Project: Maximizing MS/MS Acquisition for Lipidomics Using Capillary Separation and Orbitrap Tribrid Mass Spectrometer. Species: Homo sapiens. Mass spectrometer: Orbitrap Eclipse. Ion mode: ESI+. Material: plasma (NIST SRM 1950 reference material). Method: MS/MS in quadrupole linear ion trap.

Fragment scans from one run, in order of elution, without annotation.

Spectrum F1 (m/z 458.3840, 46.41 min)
msms <- data.frame(mz = c(73.9530, 88.0870, 102.0500, 109.0910, 124.1021, 127.0670, 153.0091, 174.0710, 180.9090, 185.0611, 199.2320, 203.1900, 217.1190, 308.2510, 329.2721, 356.7430, 358.7740, 399.1241, 402.3940, 408.3100, 422.2460, 426.0530),
  intensity = c(23, 73, 15, 10, 7, 100, 27, 7, 9, 14, 23, 45, 5, 80, 10, 5, 7, 6, 8, 6, 6, 5))

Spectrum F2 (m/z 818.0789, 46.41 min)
msms <- data.frame(mz = c(184.2370, 356.6860, 357.8410, 384.8220, 399.7410, 426.8650, 431.1800, 462.1200, 468.8661, 483.7361, 484.6660, 494.0270, 495.8920, 498.6090, 508.7041, 509.8761, 510.9540, 525.9260, 526.7671, 538.0630, 552.8920, 622.0160),
  intensity = c(90, 27, 21, 43, 30, 32, 20, 23, 59, 31, 31, 25, 34, 28, 21, 24, 37, 66, 23, 38, 100, 31))

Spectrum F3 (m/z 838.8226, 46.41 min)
msms <- data.frame(mz = c(71.0370, 83.0690, 84.9670, 94.9920, 102.1131, 146.8851, 184.0730, 185.1011, 252.9340, 537.5620, 538.1810, 539.4780, 551.4630, 564.6100, 565.5151, 579.3301, 579.7061, 593.5150, 599.0950, 655.6680, 772.9990, 779.6480),
  intensity = c(5, 4, 7, 5, 12, 5, 100, 8, 4, 11, 5, 5, 22, 5, 36, 4, 9, 6, 4, 7, 4, 8))

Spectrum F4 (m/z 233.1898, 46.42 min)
msms <- data.frame(mz = c(56.9451, 58.9800, 71.0820, 81.0470, 95.0880, 97.0111, 105.0151, 107.1361, 119.0430, 121.1010, 123.1370, 135.0140, 145.0080, 149.1400, 162.9970, 175.0430, 177.0371, 178.0390, 191.0901, 204.9361, 215.2471, 217.0551),
  intensity = c(100, 21, 18, 14, 18, 20, 18, 23, 32, 33, 19, 22, 28, 22, 30, 16, 68, 30, 26, 23, 42, 43))

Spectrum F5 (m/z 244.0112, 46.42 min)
msms <- data.frame(mz = c(54.9090, 56.9140, 68.9690, 69.9521, 84.0491, 97.0191, 98.9700, 100.0250, 101.0850, 109.1370, 111.0440, 115.0010, 129.0400, 136.9900, 141.0631, 141.9551, 147.1910, 157.9610, 161.8870, 164.0280, 190.0961, 218.0340),
  intensity = c(15, 5, 54, 7, 7, 12, 6, 15, 5, 8, 11, 100, 5, 5, 8, 5, 5, 5, 12, 12, 11, 6))

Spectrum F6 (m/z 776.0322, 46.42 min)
msms <- data.frame(mz = c(88.0740, 102.0100, 386.9710, 428.7210, 443.7801, 471.9561, 486.5710, 513.1620, 513.9010, 516.8830, 522.8990, 528.7900, 529.6841, 544.7200, 545.8450, 549.9260, 550.3050, 566.9821, 581.9050, 594.7711, 608.9790, 718.9910),
  intensity = c(100, 39, 61, 71, 43, 43, 34, 58, 63, 45, 32, 47, 41, 32, 44, 30, 34, 59, 52, 42, 32, 95))

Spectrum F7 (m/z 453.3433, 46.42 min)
msms <- data.frame(mz = c(57.0411, 70.9260, 73.0590, 95.0181, 100.0200, 102.0990, 111.0060, 161.0481, 184.2260, 209.1141, 210.1361, 267.0670, 276.9410, 317.1800, 336.1970, 356.1250, 361.2300, 369.2881, 407.1690, 417.2500, 435.2930, 435.8500),
  intensity = c(6, 6, 5, 12, 9, 19, 5, 6, 5, 36, 21, 4, 5, 5, 11, 5, 6, 6, 5, 6, 100, 7))

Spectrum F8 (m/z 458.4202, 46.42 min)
msms <- data.frame(mz = c(71.0550, 85.0861, 88.0780, 95.0941, 109.0441, 127.0680, 138.9160, 153.1081, 181.0960, 185.1091, 196.0500, 199.1210, 202.9180, 203.2221, 217.1691, 284.9841, 307.9220, 308.2440, 315.0690, 358.8630, 359.3530, 402.2220),
  intensity = c(16, 22, 100, 8, 12, 95, 8, 23, 22, 16, 7, 12, 25, 14, 23, 13, 17, 48, 14, 10, 16, 11))

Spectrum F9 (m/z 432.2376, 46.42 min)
msms <- data.frame(mz = c(73.0270, 73.9590, 83.0630, 87.9391, 98.9640, 102.1370, 107.0410, 119.1080, 128.9910, 133.1541, 135.0520, 164.8970, 281.3251, 343.8270, 360.9391, 361.9041, 414.4020),
  intensity = c(4, 7, 4, 4, 4, 9, 3, 100, 3, 4, 41, 4, 3, 4, 5, 12, 4))

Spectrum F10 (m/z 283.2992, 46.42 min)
msms <- data.frame(mz = c(54.9751, 88.0510, 142.0990),
  intensity = c(10, 39, 100))

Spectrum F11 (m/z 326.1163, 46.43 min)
msms <- data.frame(mz = c(56.9520, 58.9260, 61.9730, 70.9661, 85.0711, 87.9580, 89.0591, 95.0060, 109.9330, 117.1330, 121.0771, 147.0770, 157.0040, 165.0890, 183.1460, 197.0671, 209.2121, 225.1450, 242.0260, 283.8320, 308.1460, 309.3800),
  intensity = c(17, 52, 3, 11, 5, 17, 6, 5, 4, 18, 8, 4, 3, 8, 16, 4, 5, 4, 100, 4, 7, 4))

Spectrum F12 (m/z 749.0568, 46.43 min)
msms <- data.frame(mz = c(88.0640, 89.1090, 102.0860, 356.9060, 357.8300, 372.8600, 424.7460, 507.9531, 510.9001, 512.6841, 523.8770, 533.1691, 537.7440, 551.9510, 554.3690, 565.7950, 579.4901, 591.6880, 620.4351, 625.9900, 628.8461, 730.7820),
  intensity = c(100, 6, 9, 13, 8, 5, 5, 5, 7, 7, 5, 6, 5, 6, 6, 5, 5, 5, 6, 13, 5, 8))

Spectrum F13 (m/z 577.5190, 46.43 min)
msms <- data.frame(mz = c(67.0551, 68.9790, 71.0060, 81.1100, 82.9680, 85.1060, 93.0361, 95.0930, 107.1330, 109.0910, 121.1070, 123.0620, 125.1311, 135.1600, 149.0240, 151.1840, 165.1470, 179.1951, 239.2960, 265.2790, 313.3280, 429.8501),
  intensity = c(25, 44, 48, 62, 66, 30, 8, 100, 9, 52, 22, 36, 11, 28, 29, 13, 16, 8, 34, 60, 8, 7))

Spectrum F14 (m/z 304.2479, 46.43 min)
msms <- data.frame(mz = c(54.9741, 56.9511, 69.0290, 81.0410, 83.0970, 88.8980, 99.1011, 107.0770, 111.0591, 113.0321, 148.9530, 212.2151, 215.2170, 258.1980, 262.1271, 286.0770, 286.9740),
  intensity = c(7, 5, 45, 4, 6, 3, 20, 3, 100, 21, 3, 4, 9, 4, 4, 3, 3))

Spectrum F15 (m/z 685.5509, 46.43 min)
msms <- data.frame(mz = c(73.0270, 90.9410, 149.0221, 225.1780, 226.0580, 238.9690, 281.8280, 285.1780, 298.9410, 300.0470, 342.9311, 354.9601, 356.0340, 358.9370, 359.2720, 359.9810, 420.0960, 425.7601, 429.0500, 429.9931, 430.4610, 570.6170),
  intensity = c(23, 12, 8, 13, 9, 21, 7, 19, 11, 7, 13, 19, 18, 42, 44, 49, 7, 8, 30, 34, 7, 100))

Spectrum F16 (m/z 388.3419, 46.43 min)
msms <- data.frame(mz = c(54.9620, 56.9530, 70.9850, 73.0731, 74.0240, 88.1231, 90.9290, 101.0751, 111.1470, 129.0560, 147.0210, 149.0410, 222.9550, 225.9901, 226.9480, 227.8960, 240.0251, 242.0380, 284.9841, 302.0250, 354.8980, 355.3410),
  intensity = c(4, 17, 20, 7, 4, 5, 5, 21, 57, 100, 51, 6, 4, 10, 10, 11, 4, 4, 9, 6, 5, 8))

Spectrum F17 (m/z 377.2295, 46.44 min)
msms <- data.frame(mz = c(60.0410, 74.0910, 102.1390, 104.9810, 120.9160, 129.0070, 179.1490, 223.0690, 300.2720, 335.1760, 336.2210),
  intensity = c(7, 5, 100, 3, 4, 5, 4, 4, 4, 4, 27))

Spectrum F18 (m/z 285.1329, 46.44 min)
msms <- data.frame(mz = c(54.9900, 56.9460, 62.9211, 69.0670, 71.0500, 81.0510, 88.0490, 95.1210, 99.0580, 108.9140, 123.1550, 124.8630, 142.0530, 143.0421, 144.1230, 144.9710, 147.0220, 187.2010, 266.8820, 267.3030, 269.0001, 270.8850),
  intensity = c(23, 32, 26, 14, 23, 12, 34, 15, 39, 11, 14, 11, 34, 30, 39, 11, 14, 13, 12, 12, 100, 19))

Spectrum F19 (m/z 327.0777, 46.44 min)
msms <- data.frame(mz = c(56.9910, 71.0520, 73.0460, 82.9781, 88.0291, 91.0271, 99.0230, 153.0620, 154.0620, 221.1461, 225.1150, 227.2640, 229.1280, 233.1000, 233.9480, 239.0710, 250.9190, 285.8851),
  intensity = c(7, 3, 15, 3, 4, 5, 19, 7, 6, 95, 32, 3, 4, 5, 11, 100, 4, 3))

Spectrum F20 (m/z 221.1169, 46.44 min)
msms <- data.frame(mz = c(56.9960, 73.0390, 74.0011, 75.0450, 86.9950, 88.0890, 91.0041, 92.0210, 95.0971, 106.0101, 120.1500, 134.0360, 138.0091, 147.8790, 152.0641, 162.1501, 166.0120, 168.0861, 179.9630, 194.0780, 208.0041),
  intensity = c(7, 100, 59, 6, 6, 6, 98, 53, 4, 3, 3, 4, 5, 3, 4, 6, 5, 3, 5, 4, 7))

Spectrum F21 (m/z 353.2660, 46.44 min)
msms <- data.frame(mz = c(54.9811, 56.9371, 58.9500, 68.9431, 70.9860, 83.0310, 84.9750, 97.0061, 99.0201, 102.0400, 109.1340, 110.9711, 118.9931, 121.1220, 135.1620, 147.0310, 177.0860, 229.9750, 233.0441, 293.0171, 335.1000, 336.0691),
  intensity = c(34, 100, 47, 81, 29, 58, 73, 36, 84, 44, 26, 22, 23, 56, 47, 23, 28, 24, 40, 29, 42, 25))

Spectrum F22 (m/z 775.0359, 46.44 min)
msms <- data.frame(mz = c(184.1220, 314.3351, 315.3420, 383.6570, 384.2691, 398.6640, 425.7751, 440.7120, 467.8840, 482.8351, 484.0100, 509.8850, 513.9650, 524.8311, 526.0081, 541.9020, 577.9460, 590.9841, 605.2470, 609.7811, 714.9680, 715.4521),
  intensity = c(12, 42, 100, 21, 11, 10, 37, 13, 40, 15, 10, 69, 35, 11, 13, 45, 41, 26, 11, 10, 32, 12))

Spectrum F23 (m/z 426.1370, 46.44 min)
msms <- data.frame(mz = c(57.0220, 58.9660, 85.9300, 88.1220, 101.0780, 228.9301, 230.9210, 271.0041, 349.1030, 354.9510, 356.0781, 357.9760, 369.7770, 370.1380, 383.7231, 409.2640),
  intensity = c(5, 6, 4, 7, 15, 100, 6, 83, 24, 7, 28, 5, 6, 5, 37, 5))

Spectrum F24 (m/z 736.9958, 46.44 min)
msms <- data.frame(mz = c(88.1060, 102.0820, 384.6730, 399.7031, 426.7570, 468.9750, 469.9350, 483.9921, 484.7480, 495.9030, 498.0440, 510.4391, 510.8790, 515.1260, 525.8350, 537.8710, 552.8011, 553.1510, 584.9940, 619.6260, 619.9641, 659.0050),
  intensity = c(63, 100, 59, 19, 31, 69, 15, 19, 15, 15, 14, 13, 57, 14, 35, 23, 43, 53, 30, 20, 23, 67))

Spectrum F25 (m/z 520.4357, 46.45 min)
msms <- data.frame(mz = c(74.0520, 83.0911, 85.1220, 89.0991, 102.0770, 104.0470, 110.9651, 118.0730, 149.0421, 158.9810, 184.0831, 298.9990, 299.3310, 300.2160, 382.2101, 484.9641, 502.3720),
  intensity = c(5, 3, 4, 4, 100, 44, 3, 3, 4, 4, 53, 6, 3, 9, 4, 4, 11))

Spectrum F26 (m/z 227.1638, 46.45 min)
msms <- data.frame(mz = c(54.9081, 57.0280, 72.9720, 83.0891, 95.0301, 97.0801, 100.0860, 107.0970, 109.1131, 209.1080),
  intensity = c(100, 5, 21, 51, 4, 3, 8, 3, 3, 5))

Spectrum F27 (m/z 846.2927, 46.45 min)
msms <- data.frame(mz = c(73.0830, 149.0500, 184.0920, 221.0361, 225.1390, 238.8660, 239.2170, 286.1290, 295.0330, 295.3560, 299.0650, 299.3700, 387.4540, 417.0830, 428.1051, 480.7950, 549.5541, 573.5341, 575.6531, 605.0740, 670.4620, 698.5970),
  intensity = c(27, 27, 37, 63, 98, 42, 100, 52, 46, 57, 67, 38, 27, 24, 38, 33, 32, 41, 33, 24, 24, 30))

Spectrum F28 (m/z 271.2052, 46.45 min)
msms <- data.frame(mz = c(56.9380, 68.9241, 70.9450, 81.0230, 82.9960, 85.0030, 88.0790, 95.0020, 97.0780, 98.9680, 109.0740, 123.1291, 130.0500, 142.0811, 147.1650, 158.9050, 161.1130, 200.9821, 215.1401, 228.8390, 229.2140, 253.1771),
  intensity = c(49, 22, 36, 52, 25, 19, 63, 32, 50, 24, 49, 18, 61, 71, 60, 18, 22, 26, 18, 100, 42, 22))

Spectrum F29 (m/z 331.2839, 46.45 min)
msms <- data.frame(mz = c(54.9231, 56.9230, 69.0981, 81.0560, 83.0590, 85.0630, 91.0171, 95.0620, 98.9810, 108.0400, 109.0460, 117.1470, 123.0910, 129.0561, 148.9771, 173.0191, 174.9941, 177.0250, 229.1830, 257.1841, 271.0651, 313.1380),
  intensity = c(5, 21, 6, 10, 8, 12, 20, 11, 100, 11, 9, 9, 7, 5, 8, 5, 5, 7, 12, 12, 17, 8))

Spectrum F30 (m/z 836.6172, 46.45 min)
msms <- data.frame(mz = c(86.0830, 184.0871, 185.1280, 185.9991, 552.6171, 564.5801, 654.6821, 778.6310),
  intensity = c(4, 100, 12, 5, 4, 7, 24, 20))

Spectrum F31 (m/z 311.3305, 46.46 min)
msms <- data.frame(mz = c(57.0610, 69.0740, 70.9730, 72.9871, 85.1140, 90.9600, 97.0220, 111.0610, 220.9720, 225.1140, 227.1220, 238.2080, 238.9720),
  intensity = c(7, 7, 3, 19, 4, 16, 5, 4, 91, 43, 5, 5, 100))

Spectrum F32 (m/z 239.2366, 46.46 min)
msms <- data.frame(mz = c(44.9171, 54.9300, 56.9830, 58.9070, 72.9980, 81.0371, 84.9951, 89.0180, 91.0660, 104.9440, 110.9440, 123.1360, 133.0330, 137.0770, 163.1021, 165.0860, 169.0620, 183.1021, 193.1060, 197.1561, 210.9620, 221.0441),
  intensity = c(37, 7, 28, 9, 44, 12, 9, 23, 60, 26, 7, 16, 12, 13, 8, 8, 9, 10, 11, 7, 7, 100))

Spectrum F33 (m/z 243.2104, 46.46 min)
msms <- data.frame(mz = c(54.9250, 56.9190, 68.9671, 81.0130, 83.0940, 93.1120, 95.0291, 104.9970, 106.9411, 109.1410, 112.9581, 121.1180, 135.0881, 147.1100, 148.9701, 154.9900, 158.9361, 160.9890, 173.1680, 186.9560, 201.0470, 215.0961),
  intensity = c(100, 55, 33, 60, 38, 30, 49, 39, 29, 36, 60, 31, 50, 43, 39, 43, 31, 31, 74, 31, 32, 30))

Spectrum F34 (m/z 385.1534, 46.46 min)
msms <- data.frame(mz = c(73.0651, 91.0770, 148.9691, 151.0921, 167.0030, 169.0560, 221.0770, 222.0831, 223.0670, 225.0630, 226.0610, 227.0031, 227.8851, 229.1131, 239.0520, 239.9100, 240.9910, 297.1161, 298.2780, 299.0920, 301.0750, 358.6750),
  intensity = c(17, 16, 29, 7, 19, 8, 29, 10, 25, 58, 23, 100, 7, 11, 34, 11, 42, 12, 10, 10, 28, 48))

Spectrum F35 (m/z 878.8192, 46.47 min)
msms <- data.frame(mz = c(81.0390, 83.0980, 86.0920, 95.1081, 123.0940, 135.0240, 176.9240, 184.0420, 265.3111, 340.1561, 552.4520, 577.5040, 577.9670, 578.5740, 579.6080, 580.6251, 581.1360, 581.6710, 597.5891, 605.6520, 606.6300, 623.4450),
  intensity = c(9, 9, 6, 14, 5, 6, 5, 77, 10, 5, 6, 34, 6, 98, 65, 87, 10, 7, 9, 74, 100, 11))

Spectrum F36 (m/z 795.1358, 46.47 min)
msms <- data.frame(mz = c(80.9780, 86.0110, 87.9440, 102.1401, 123.1600, 184.0500, 185.1471, 208.9581, 237.2410, 356.8080, 382.9840, 468.0320, 475.0110, 485.3010, 524.9590, 525.7440, 551.9150, 584.0240, 587.8930, 599.1061, 625.4040, 749.4521),
  intensity = c(4, 9, 3, 100, 5, 34, 6, 3, 5, 4, 4, 5, 4, 6, 3, 5, 21, 11, 4, 5, 4, 4))

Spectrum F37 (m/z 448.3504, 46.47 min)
msms <- data.frame(mz = c(57.0491, 71.0700, 72.0780, 72.9900, 74.0850, 85.1101, 85.8991, 90.9681, 92.9880, 99.0441, 102.1001, 149.0420, 149.9820, 167.1580, 244.2450, 325.9480, 343.9560, 344.3440, 359.9710, 360.8351, 361.1411, 362.1600),
  intensity = c(23, 12, 10, 17, 11, 32, 7, 15, 7, 7, 11, 100, 43, 16, 7, 15, 14, 10, 27, 11, 12, 41))

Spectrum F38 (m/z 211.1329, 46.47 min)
msms <- data.frame(mz = c(54.9860, 56.9640, 66.9230, 68.9910, 70.9941, 81.0540, 83.0940, 85.0950, 91.0510, 95.0061, 99.0470, 105.0630, 109.0141, 123.0360, 127.0670, 133.1431, 137.0120, 149.0261, 150.9460, 155.0471, 165.0451, 193.1790),
  intensity = c(32, 60, 33, 38, 43, 41, 31, 23, 34, 98, 21, 100, 43, 54, 24, 26, 57, 49, 27, 28, 36, 26))

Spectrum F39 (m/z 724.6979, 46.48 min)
msms <- data.frame(mz = c(74.0090, 84.9840, 88.1140, 93.1291, 94.9840, 101.9550, 110.0871, 122.9901, 146.9580, 201.1690, 215.2410, 233.1390, 243.2021, 298.0180, 321.2271, 361.2521, 366.6700, 468.1451, 541.6070, 567.8430, 574.5940, 665.3691),
  intensity = c(100, 15, 45, 15, 25, 36, 13, 14, 26, 16, 15, 13, 17, 18, 12, 13, 13, 14, 13, 24, 15, 14))

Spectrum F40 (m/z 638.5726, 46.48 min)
msms <- data.frame(mz = c(88.1080, 102.1050, 337.1340, 339.3110, 401.6691, 402.8480, 414.8170, 430.6990, 445.0651, 456.5460, 471.6950, 472.9970, 512.9380, 513.8990, 525.8331, 526.4291, 540.7341, 582.2970, 586.4211, 603.5850, 620.5231, 623.0600),
  intensity = c(13, 32, 13, 100, 16, 25, 28, 27, 12, 15, 16, 21, 13, 13, 12, 27, 21, 58, 13, 64, 28, 13))

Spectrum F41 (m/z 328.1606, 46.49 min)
msms <- data.frame(mz = c(56.9870, 71.0600, 72.9710, 88.1190, 91.1200, 98.9851, 100.1221, 101.9640, 123.1120, 170.9440, 221.0980, 225.0390, 226.1381, 226.8131, 229.0700, 233.9910, 239.0621, 251.8400, 252.1830, 293.2541, 310.1520),
  intensity = c(12, 4, 11, 6, 5, 17, 4, 7, 5, 3, 87, 39, 3, 6, 9, 12, 100, 5, 4, 3, 4))

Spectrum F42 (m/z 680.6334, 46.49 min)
msms <- data.frame(mz = c(312.3140, 336.2681, 369.3600, 383.3850, 388.7340, 402.6920, 430.7310, 437.3120, 472.7340, 486.9691, 495.1770, 506.6640, 514.7230, 529.7531, 530.1031, 551.3381, 556.9770, 607.4171, 620.6151, 662.3920, 662.8641, 663.3651),
  intensity = c(41, 9, 13, 12, 8, 8, 7, 12, 10, 7, 50, 7, 23, 10, 9, 97, 23, 100, 6, 16, 14, 44))

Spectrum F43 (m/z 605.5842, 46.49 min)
msms <- data.frame(mz = c(67.0001, 69.0310, 70.9981, 80.9930, 83.0721, 92.9831, 97.0730, 106.9361, 109.0730, 111.0820, 120.9841, 125.1511, 135.0120, 137.1150, 165.1381, 265.2510, 267.3170, 282.2610, 299.3701, 346.3120, 514.7491, 570.5300),
  intensity = c(26, 38, 30, 38, 30, 11, 30, 13, 32, 12, 20, 10, 20, 15, 9, 40, 9, 9, 97, 100, 10, 71))

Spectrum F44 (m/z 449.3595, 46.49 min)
msms <- data.frame(mz = c(59.9800, 70.9720, 73.0920, 73.8760, 88.0661, 91.0190, 102.1160, 141.0881, 148.9900, 202.0860, 284.2090, 285.1940, 312.8680, 314.3450, 346.1890, 354.9170, 355.2860, 361.0680, 364.0320, 390.4611, 403.2810, 432.1380),
  intensity = c(35, 20, 18, 47, 65, 23, 100, 88, 31, 34, 21, 30, 23, 17, 16, 22, 25, 20, 23, 27, 25, 17))

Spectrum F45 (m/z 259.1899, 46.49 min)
msms <- data.frame(mz = c(54.9610, 57.0160, 69.0020, 82.9670, 95.0830, 101.1120, 107.1351, 109.1211, 111.0670, 119.0530, 122.9541, 129.0010, 133.0810, 147.1881, 157.0670, 161.0300, 175.0230, 185.0181, 189.1771, 203.0630, 216.9390, 230.9871),
  intensity = c(64, 55, 88, 48, 58, 47, 53, 57, 40, 59, 100, 50, 56, 100, 40, 45, 86, 37, 37, 45, 64, 39))

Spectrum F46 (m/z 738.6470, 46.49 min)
msms <- data.frame(mz = c(86.0970, 88.0790, 104.1091, 124.9920, 184.0591, 185.0551, 535.0101, 661.7300),
  intensity = c(8, 4, 3, 4, 100, 14, 4, 3))

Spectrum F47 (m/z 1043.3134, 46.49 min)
msms <- data.frame(mz = c(384.7701, 385.1740, 398.8351, 400.0171, 426.7980, 427.1351, 441.7680, 442.2350, 468.8210, 483.8460, 484.8051, 510.8421, 520.9430, 525.8320, 526.2380, 533.4670, 550.9641, 552.9920, 584.9130, 620.8431, 699.0831, 871.0020),
  intensity = c(53, 9, 12, 12, 28, 14, 28, 14, 62, 17, 11, 57, 19, 13, 11, 9, 13, 100, 19, 15, 21, 9))

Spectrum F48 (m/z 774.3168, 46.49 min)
msms <- data.frame(mz = c(315.3410, 316.3260, 356.8960, 384.6730, 385.1211, 399.7580, 426.8850, 441.8231, 468.8500, 484.0620, 510.9530, 514.7510, 515.9100, 527.0030, 542.9880, 552.9081, 578.9070, 591.9041, 593.5080, 605.9440, 606.2840, 716.0090),
  intensity = c(34, 29, 15, 36, 29, 20, 30, 23, 65, 18, 100, 48, 25, 19, 70, 16, 56, 22, 18, 35, 20, 50))

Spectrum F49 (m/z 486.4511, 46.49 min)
msms <- data.frame(mz = c(58.9150, 59.9021, 89.0621, 95.0070, 102.0620, 137.1070, 170.2000, 197.9110, 203.0660, 211.1630, 216.1680, 239.2271, 304.8581, 318.8361, 346.3250, 346.7460, 367.3251, 375.2180, 375.9170, 393.1210, 402.8670, 403.6950),
  intensity = c(21, 89, 19, 17, 100, 24, 15, 24, 39, 15, 13, 16, 16, 16, 33, 23, 16, 53, 35, 13, 14, 17))

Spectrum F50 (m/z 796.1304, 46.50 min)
msms <- data.frame(mz = c(184.0770, 237.8880, 285.3270, 356.2770, 358.7580, 381.4420, 386.7041, 398.6940, 407.7500, 441.7341, 442.7570, 473.7450, 511.6100, 512.8510, 527.9760, 530.5260, 543.5190, 555.0200, 555.5331, 586.9011, 660.5340, 664.1710),
  intensity = c(54, 17, 17, 19, 22, 14, 19, 28, 16, 21, 16, 17, 14, 36, 18, 14, 22, 100, 29, 36, 18, 15))

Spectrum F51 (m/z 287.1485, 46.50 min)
msms <- data.frame(mz = c(54.9590, 56.9610, 62.9260, 68.9110, 70.9561, 81.0301, 83.0751, 95.1191, 99.0001, 109.0640, 111.0690, 121.0881, 123.0791, 124.9020, 135.1150, 147.0941, 161.0700, 162.9821, 227.0301, 244.9470, 259.1901, 269.1320),
  intensity = c(29, 42, 19, 75, 21, 32, 22, 26, 100, 21, 69, 18, 32, 18, 29, 30, 36, 18, 19, 19, 20, 27))

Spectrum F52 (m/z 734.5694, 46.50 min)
msms <- data.frame(mz = c(98.9410, 101.9670, 184.0480, 185.1520, 199.1060, 301.2030, 333.2020, 453.3290, 476.9410, 479.3620, 523.0140, 536.8351, 565.6520, 615.7531, 618.7720, 628.5440, 668.6410),
  intensity = c(4, 4, 100, 13, 5, 3, 4, 3, 4, 3, 3, 7, 4, 4, 7, 3, 9))

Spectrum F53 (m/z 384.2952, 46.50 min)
msms <- data.frame(mz = c(57.0080, 58.9531, 68.9380, 81.1011, 83.0291, 88.0650, 94.9100, 97.1341, 102.0600, 109.0221, 111.1381, 117.0040, 123.0800, 197.0601, 202.0511, 213.0990, 326.9870, 327.9090, 328.2090, 338.2631, 356.8961, 367.2450),
  intensity = c(42, 100, 30, 23, 27, 32, 17, 19, 27, 41, 29, 29, 26, 19, 18, 18, 17, 25, 38, 57, 80, 31))

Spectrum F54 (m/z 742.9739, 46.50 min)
msms <- data.frame(mz = c(184.0641, 255.0460, 327.2411, 383.8351, 399.6880, 411.8110, 425.9680, 426.7131, 440.7660, 453.7890, 482.9280, 494.9890, 495.7501, 510.8400, 513.7150, 525.0211, 536.8850, 537.8630, 577.7831, 618.8071, 619.8030, 620.3961),
  intensity = c(49, 12, 15, 19, 19, 42, 19, 27, 22, 39, 13, 14, 74, 100, 22, 14, 20, 93, 22, 16, 89, 15))

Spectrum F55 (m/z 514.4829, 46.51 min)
msms <- data.frame(mz = c(88.0551, 89.1090, 102.1370),
  intensity = c(100, 22, 3))

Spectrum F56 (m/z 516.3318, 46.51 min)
msms <- data.frame(mz = c(88.0820, 89.0971, 102.1131, 119.0700, 135.1451, 327.2540, 355.2510, 498.2881),
  intensity = c(22, 10, 100, 20, 5, 6, 10, 3))

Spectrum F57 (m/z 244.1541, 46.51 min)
msms <- data.frame(mz = c(54.9781, 56.9810, 69.9841, 71.0291, 72.9670, 83.0691, 97.0300, 98.1021, 112.0520, 114.0360, 127.0320, 141.0050, 157.9881, 159.7990, 169.9340, 180.1451, 181.2310, 188.0471, 198.0931, 216.1510, 226.0910),
  intensity = c(73, 4, 3, 4, 22, 100, 3, 3, 5, 3, 3, 3, 6, 11, 5, 5, 4, 6, 5, 12, 7))

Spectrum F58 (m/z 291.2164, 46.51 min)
msms <- data.frame(mz = c(56.9890, 59.0180, 78.9890, 81.0321, 85.0840, 89.0780, 95.0630, 105.0891, 107.1271, 120.9821, 123.1001, 131.9901, 135.1401, 148.9651, 197.0300, 203.1181, 217.2220, 230.9280, 245.2490, 248.9960, 255.1840, 273.2261),
  intensity = c(43, 29, 10, 10, 12, 11, 15, 15, 16, 100, 29, 10, 17, 15, 44, 14, 14, 12, 11, 17, 11, 16))

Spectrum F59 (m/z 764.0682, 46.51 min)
msms <- data.frame(mz = c(88.0800, 102.1391, 183.9720, 286.0890, 286.9200, 328.9021, 387.9900, 421.4710, 426.6671, 441.8101, 525.8350, 551.7421, 563.7131, 570.3310, 599.1330, 619.7790, 620.8820, 621.2970, 638.8080, 686.3990, 705.3730, 735.6180),
  intensity = c(33, 100, 11, 10, 5, 6, 5, 5, 18, 8, 6, 5, 5, 7, 5, 6, 15, 10, 5, 5, 7, 6))

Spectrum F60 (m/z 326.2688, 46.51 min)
msms <- data.frame(mz = c(56.9660, 58.9610, 69.0720, 71.0411, 85.0331, 85.9980, 88.0170, 89.0620, 95.0550, 97.1160, 115.0790, 117.1240, 121.0280, 128.0031, 164.8620, 183.0160, 242.0130, 283.9991),
  intensity = c(12, 31, 3, 5, 11, 4, 15, 5, 3, 4, 3, 8, 10, 4, 3, 7, 100, 5))

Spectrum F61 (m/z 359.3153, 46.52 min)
msms <- data.frame(mz = c(54.9400, 56.9430, 71.0360, 72.9240, 81.1090, 83.0231, 90.9791, 95.1340, 99.0201, 100.0191, 225.9791, 270.2151, 341.2440),
  intensity = c(6, 3, 3, 3, 5, 3, 5, 3, 100, 41, 4, 17, 4))

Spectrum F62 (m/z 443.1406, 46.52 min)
msms <- data.frame(mz = c(56.9241, 71.0511, 121.1500, 139.0851, 185.1470, 203.0901, 239.0950, 240.0280),
  intensity = c(7, 14, 6, 14, 28, 100, 4, 4))

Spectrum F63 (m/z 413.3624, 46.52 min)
msms <- data.frame(mz = c(56.9410, 70.9671, 99.9800, 102.0080, 109.0720, 110.9270, 114.9550, 123.0060, 128.9820, 135.1330, 147.0291, 171.1320, 267.0701, 295.0480, 301.1610, 355.0130, 355.6551, 357.7640, 358.2780, 371.2551, 385.2681, 386.1920),
  intensity = c(18, 39, 7, 100, 7, 21, 10, 8, 12, 11, 8, 7, 8, 6, 20, 7, 9, 60, 7, 7, 13, 9))
